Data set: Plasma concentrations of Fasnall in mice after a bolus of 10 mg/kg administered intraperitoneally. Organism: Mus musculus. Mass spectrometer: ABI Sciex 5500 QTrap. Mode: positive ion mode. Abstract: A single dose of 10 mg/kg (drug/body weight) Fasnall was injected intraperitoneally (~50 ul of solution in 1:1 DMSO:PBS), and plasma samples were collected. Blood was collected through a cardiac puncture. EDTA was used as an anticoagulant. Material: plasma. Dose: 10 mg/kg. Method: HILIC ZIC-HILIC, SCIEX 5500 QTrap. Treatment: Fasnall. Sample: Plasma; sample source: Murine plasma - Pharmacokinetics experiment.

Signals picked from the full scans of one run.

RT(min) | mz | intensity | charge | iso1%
4.33 | 456.800 | 7.0e3 | - | -
6.13 | 122.027 | 7.0e4 | - | -
10.21 | 60.080 | 2.9e6 | - | -
